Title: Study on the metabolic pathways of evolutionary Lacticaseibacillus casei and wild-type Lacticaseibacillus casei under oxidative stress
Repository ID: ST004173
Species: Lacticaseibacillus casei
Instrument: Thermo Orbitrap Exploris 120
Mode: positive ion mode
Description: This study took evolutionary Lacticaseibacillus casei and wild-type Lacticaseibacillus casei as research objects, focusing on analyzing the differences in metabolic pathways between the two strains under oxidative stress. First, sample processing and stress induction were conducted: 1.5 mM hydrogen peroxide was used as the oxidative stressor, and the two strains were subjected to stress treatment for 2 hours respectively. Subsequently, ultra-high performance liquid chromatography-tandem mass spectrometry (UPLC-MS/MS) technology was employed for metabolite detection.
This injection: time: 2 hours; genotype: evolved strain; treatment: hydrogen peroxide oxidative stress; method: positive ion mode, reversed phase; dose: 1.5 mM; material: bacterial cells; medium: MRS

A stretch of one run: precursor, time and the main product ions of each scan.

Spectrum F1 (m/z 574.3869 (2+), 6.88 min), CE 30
121.1008:6 123.1167:8 125.0599:5 129.0545:4 131.0699:7 133.0859:58 134.0891:2 135.1168:5 137.0600:3 137.1328:4 147.1167:3 149.1328:4 151.1485:3 155.0702:14 161.1321:3 163.1485:4 165.1641:2 167.1432:3 173.0811:4 175.0963:5 175.1477:3 177.1121:15 199.0966:4 221.1383:2 226.9349:4 245.2261:6 261.1328:3 263.2369:4 287.1494:2 289.2513:3 305.1604:3 307.2162:2 307.2629:100 308.2660:13 309.2785:4 351.2885:2

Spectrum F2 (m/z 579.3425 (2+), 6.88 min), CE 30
121.1009:1 123.1166:1 131.0701:1 133.0859:11 134.0892:1 135.1167:1 137.1327:1 175.0961:1 177.0545:2 177.1122:3 195.0642:1 221.1380:1 226.9418:1 307.2626:5 308.2664:1 309.2751:2 310.2812:1 311.2943:25 312.2975:12 313.2734:2 579.3419:100 613.3378:1 701.3878:1 829.4391:1 832.4449:1 833.4694:9 834.4740:3 835.4703:1 877.4944:3 878.5055:2 919.5965:1 963.6161:1 1007.6476:1 1135.6943:9 1136.6979:4 1139.7258:1

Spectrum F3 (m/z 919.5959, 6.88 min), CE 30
918.5754:1 919.1070:1 919.5942:100 919.9760:1 920.0729:1

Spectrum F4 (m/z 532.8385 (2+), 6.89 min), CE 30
121.1010:8 123.1167:11 131.0702:5 133.0859:51 135.1167:6 137.1320:6 147.1170:4 149.1324:4 161.1326:5 163.1486:5 177.1116:15 245.2263:6 263.2380:6 289.2532:4 307.2628:74 308.2662:14 309.2768:4 311.2938:10 521.2596:4 565.2808:4 609.3051:5 653.3325:3 697.3632:3 741.3868:100 742.3885:24 783.4841:6 785.4136:69 786.4160:22 827.5102:11 871.5386:14 872.5372:7 915.5612:14 916.5598:8 959.5872:5 1047.6423:23 1048.6475:14

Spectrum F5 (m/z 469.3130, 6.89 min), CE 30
89.0598:1 469.3131:100

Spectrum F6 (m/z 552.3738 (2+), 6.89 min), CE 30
117.0910:4 121.1009:9 123.1168:12 125.0596:5 129.0545:6 131.0701:9 133.0859:80 134.0893:10 135.1164:4 137.0592:4 137.1326:6 147.1166:4 149.1328:4 151.1479:4 155.0703:16 156.0738:4 161.1324:3 163.1484:4 167.1435:5 173.0811:5 175.0970:6 175.1477:4 177.1123:22 199.0964:4 217.1069:4 245.2264:8 246.2295:5 263.2373:5 287.1493:4 307.2632:100 308.2666:56 309.2734:7 440.2068:3 441.2090:9 496.2686:5 497.2722:17

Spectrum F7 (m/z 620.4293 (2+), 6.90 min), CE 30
131.0704:7 133.0859:70 134.0897:3 135.1169:7 137.1328:6 147.1168:5 149.1328:6 151.1483:5 161.1325:5 163.1484:3 165.1642:4 167.1435:4 173.1330:3 175.0965:4 175.1488:3 177.1120:24 221.1385:4 245.2265:5 263.2350:5 264.2695:7 289.2529:4 307.2630:100 308.2670:15 309.2790:7 333.2802:3 337.2727:3 351.2892:3 527.4803:4 528.4865:8 545.4907:3 546.4977:3 601.5159:5 602.4501:12 602.5454:3 917.4914:8 961.5168:3

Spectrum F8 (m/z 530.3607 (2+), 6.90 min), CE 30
111.0442:11 113.0600:4 117.0910:3 119.0860:5 121.1012:6 123.1167:11 125.0593:5 129.0546:5 131.0703:8 133.0859:68 134.0894:4 135.1170:4 137.1322:6 147.1168:6 149.1325:5 151.1483:4 155.0700:14 161.1327:5 163.1482:4 173.0810:6 175.0970:5 175.1482:3 177.1117:18 199.0965:4 219.1222:3 239.1494:3 243.1225:3 245.2268:8 261.1331:3 263.2373:8 283.1763:3 287.1470:3 289.2513:3 307.2628:100 308.2662:21 309.2747:5

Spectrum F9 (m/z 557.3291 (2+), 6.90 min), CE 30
123.1166:1 131.0700:1 133.0858:16 134.0890:2 177.1122:5 221.1382:1 307.2627:8 308.2652:2 311.2943:41 312.2973:20 313.3017:2 557.3291:100 657.3656:1 785.4142:1 789.4433:14 790.4474:5 791.4501:1 833.4720:6 834.4785:2 875.5659:1 919.5952:2 963.6284:1 1091.6702:15 1092.6729:8 1095.7004:2 1096.7034:1

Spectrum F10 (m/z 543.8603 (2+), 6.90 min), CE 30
119.0854:4 121.1013:8 123.1172:11 125.0595:6 129.0546:4 131.0703:7 133.0859:72 135.1168:8 137.0602:4 137.1324:8 145.1010:3 147.1169:5 149.1323:6 151.1485:5 155.0699:14 161.1326:5 163.1484:4 173.0806:5 175.0970:5 175.1478:4 177.1119:15 199.0956:3 217.1063:3 243.1241:3 245.2258:8 257.2257:4 263.2381:4 305.2485:3 307.2630:100 307.3087:3 308.2669:14 309.2780:8 351.2904:4 785.4125:6 1047.6458:15 1048.6501:7

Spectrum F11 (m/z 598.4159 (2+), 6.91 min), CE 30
131.0704:8 133.0859:85 134.0896:3 135.1173:6 137.1323:3 147.1171:3 149.1329:3 151.1480:3 155.0992:3 161.1331:4 163.1480:3 167.1432:4 175.0961:6 175.1491:3 177.1120:24 199.1264:2 221.1378:4 245.2268:6 263.2365:4 289.2530:4 307.2630:100 308.2672:13 309.2785:5 311.2937:3 333.2770:3 351.2910:4 598.4159:2 873.4658:13 917.4944:4 959.5984:2

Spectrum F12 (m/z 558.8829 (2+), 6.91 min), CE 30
123.1172:2 133.0860:12 144.0771:2 166.0902:2 177.1117:4 307.2638:6 311.2944:100 312.2980:16 337.3115:4 377.2140:2 569.3124:2 613.3405:4 657.3663:5 701.3929:4 789.4453:80 790.4488:24 833.4702:21 834.4738:7 835.5807:5 879.6019:7 880.5986:2 923.6287:7 924.6269:4 967.6545:6 968.6498:3 1093.6764:6 1095.6901:3 1099.7316:6 1100.7336:3

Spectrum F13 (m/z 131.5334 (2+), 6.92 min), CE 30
69.9935:3 78.9989:12 86.0964:35 88.0042:12 90.5069:76 91.0088:5 91.5046:9 99.5122:54 100.0141:3 100.5098:6 111.0201:100 111.5218:8 112.0178:11 115.9640:3 131.5334:12 133.9747:3 138.9800:3

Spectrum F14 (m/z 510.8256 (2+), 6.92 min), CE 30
107.0856:5 109.1012:18 119.0855:3 121.1010:7 123.1167:10 131.0707:4 133.0860:49 135.1168:4 137.1326:6 147.1171:6 149.1325:4 161.1328:6 163.1481:3 177.1120:15 245.2267:7 263.2353:6 307.2632:68 308.2661:13 311.2944:4 477.2310:4 521.2540:4 565.2806:7 609.3092:5 653.3344:4 697.3607:100 698.3621:25 741.3876:96 742.3906:25 783.4841:12 827.5100:15 828.5138:6 871.5392:18 872.5492:6 915.5617:6 1003.6182:48 1004.6196:23

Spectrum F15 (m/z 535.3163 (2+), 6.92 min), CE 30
116.4075:1 121.1011:1 123.1165:2 133.0859:14 134.0892:2 147.0654:1 149.0449:4 177.1119:4 221.0842:2 223.0635:1 281.0507:9 299.0616:9 307.2632:12 308.2657:3 311.2944:29 312.2976:13 313.3013:1 322.0775:4 341.0168:2 344.9739:2 359.0276:1 415.0367:5 535.3158:100 613.3367:2 745.4185:22 746.4226:8 747.4219:2 789.4447:12 790.4462:5 831.5510:1 875.5685:2 919.5932:2 1047.6434:27 1048.6466:13 1051.6753:5 1052.6864:2

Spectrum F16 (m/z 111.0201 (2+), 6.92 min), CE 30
69.9936:7 78.9989:41 79.9964:4 83.9967:13 88.0042:23 89.0017:2 89.5065:2 90.0082:4 90.5068:100 91.0089:8 91.5046:10 97.9999:4 99.5121:59 100.0137:4 100.5096:5 111.0201:67 115.9640:12 131.5333:6 133.9747:7 138.9799:8 156.9907:2

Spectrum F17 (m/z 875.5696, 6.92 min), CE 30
875.1208:1 875.2119:1 875.5687:100 876.0178:1

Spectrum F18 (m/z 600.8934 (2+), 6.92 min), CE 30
133.0861:23 133.1012:10 135.1168:16 137.1321:11 147.1165:8 149.1325:10 151.1481:7 163.1480:7 177.1120:10 245.2270:6 263.2367:17 265.2515:9 266.1531:11 307.2629:44 308.2659:8 311.2938:8 321.1357:12 322.1413:6 334.1436:8 476.3878:11 544.4800:8 545.4914:10 585.4173:23 586.4217:12 701.3948:8 745.4199:10 789.4422:6 877.4963:100 878.5002:30 919.5917:10 921.5226:32 922.5283:11 963.6225:12 1007.6483:13 1051.6819:8 1183.7509:7

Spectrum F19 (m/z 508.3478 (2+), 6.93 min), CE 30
107.0855:5 109.1012:24 111.0442:15 117.0911:3 119.0852:4 121.1013:9 123.1168:13 125.0600:5 131.0705:7 133.0859:63 135.1166:8 137.1328:7 144.0782:3 147.1169:5 149.1332:5 155.0704:16 161.1329:6 163.1476:5 173.0815:6 175.0965:6 177.1120:20 195.0034:8 199.0974:4 217.1068:3 221.1386:3 239.1493:3 243.1223:4 245.2270:9 263.2364:8 287.1486:3 305.1600:3 307.2630:100 308.2662:17 309.2784:4 314.2762:5 351.2882:3

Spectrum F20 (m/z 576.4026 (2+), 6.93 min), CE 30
121.1009:7 123.1168:10 124.0064:3 131.0703:6 133.0859:82 134.0895:4 135.1168:5 137.1323:5 147.1170:4 149.1323:4 151.1486:3 155.0997:3 161.1323:3 167.1436:3 175.0960:3 175.1482:3 177.1120:24 221.1383:4 226.9304:5 245.2252:7 263.2381:4 264.2700:4 265.0440:7 289.2526:3 292.3009:3 307.2629:100 308.2662:18 309.2771:6 311.2929:3 334.2411:18 351.2900:3 352.2513:15 576.4045:7 829.4384:12 830.4430:4 873.4655:7

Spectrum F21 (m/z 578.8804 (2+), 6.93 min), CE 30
121.1011:5 123.1171:6 133.0859:20 135.1169:3 137.1324:4 144.0769:4 177.0547:5 177.1117:8 188.1029:3 307.2629:48 308.2657:8 309.2779:4 311.2941:23 312.2982:4 313.2731:5 437.2368:4 569.3160:3 613.3411:4 657.3654:8 701.3919:8 702.3929:3 745.4213:5 831.5386:4 833.4704:100 834.4730:28 875.5594:8 876.5720:4 877.4978:40 878.4990:14 919.5969:13 920.5934:4 963.6222:10 964.6241:4 1007.6500:9 1139.7271:8 1140.7181:5

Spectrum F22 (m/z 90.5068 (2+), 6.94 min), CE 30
43.5904:3 44.0495:100 45.0528:3 51.0357:2 72.0808:5 76.9132:3 99.5118:3

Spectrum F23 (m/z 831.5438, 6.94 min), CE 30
184.0732:2 282.2796:1 300.2896:1 650.6443:1 651.6484:1 831.5426:100

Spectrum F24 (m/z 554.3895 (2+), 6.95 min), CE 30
117.0911:3 119.0855:4 121.1014:7 123.1171:12 124.0809:4 131.0702:8 133.0858:100 134.0896:6 135.1170:6 137.1332:5 147.1174:3 149.1322:4 151.1481:4 155.0994:3 161.1328:4 163.1488:3 165.1638:3 167.1430:2 173.1325:3 175.0963:4 175.1479:3 177.1117:29 221.1389:6 226.9261:3 245.2265:6 263.2367:5 289.2525:4 307.2168:2 307.2629:100 308.2668:22 309.2759:6 311.2936:3 498.2719:3 785.4163:9 786.4197:3 829.4326:6

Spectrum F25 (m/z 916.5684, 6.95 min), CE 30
133.0858:1 307.2627:2 308.2660:1 311.2940:3 312.2973:2 313.3011:1 916.5662:100

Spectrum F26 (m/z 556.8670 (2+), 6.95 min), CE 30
121.1013:4 123.1170:6 131.0701:2 133.0859:33 134.0893:3 137.1325:3 144.0771:3 147.1167:3 161.1327:2 177.1117:10 307.2627:40 308.2656:7 309.2771:2 311.2943:58 312.2980:11 437.2358:2 525.2854:2 569.3172:4 613.3417:6 657.3655:9 701.3922:6 745.4231:2 789.4448:100 790.4479:28 831.5536:5 832.5502:2 833.4704:45 834.4742:14 875.5675:9 876.5771:3 919.5950:9 920.5984:4 963.6260:8 964.6299:4 1095.7007:10 1096.7001:6

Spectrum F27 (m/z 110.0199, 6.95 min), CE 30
42.0338:20 68.9934:12 69.9937:3 77.9987:91 78.9989:27 82.9965:7 83.9968:5 87.0039:43 88.0042:32 89.0082:15 90.0082:10 98.0135:5 99.0133:4 110.0199:100

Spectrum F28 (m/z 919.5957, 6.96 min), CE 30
918.5748:2 919.1072:1 919.5936:100 919.9771:1 920.0732:1

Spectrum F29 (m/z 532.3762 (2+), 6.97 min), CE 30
113.0599:2 117.0905:3 119.0855:4 121.1009:7 123.1167:10 124.0806:2 130.0865:4 131.0703:8 133.0859:100 134.0893:3 135.1168:6 137.1323:7 147.1168:5 149.1325:4 151.1485:3 161.1323:6 163.1486:4 165.1643:2 175.0963:6 175.1481:4 177.1120:26 221.1382:5 226.9290:3 245.2256:9 263.2365:8 289.2525:4 307.2630:96 308.2666:15 309.2781:5 741.3868:8 785.4138:8 1047.6404:3

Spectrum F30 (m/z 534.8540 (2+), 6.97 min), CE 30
121.1009:3 123.1167:7 131.0697:2 133.0858:39 134.0896:2 135.1169:2 137.1328:3 149.1336:2 151.1490:2 163.1474:2 177.1118:13 221.1382:4 245.2258:3 263.2368:2 307.2627:38 308.2678:6 309.2770:3 311.2943:100 312.2978:23 393.2079:3 437.2334:3 569.3130:5 613.3428:6 657.3680:4 745.4185:91 746.4215:24 787.5193:3 789.4440:56 790.4472:17 831.5400:8 875.5735:10 876.5767:2 919.6011:7 920.6029:3 1051.6757:17 1052.6685:7
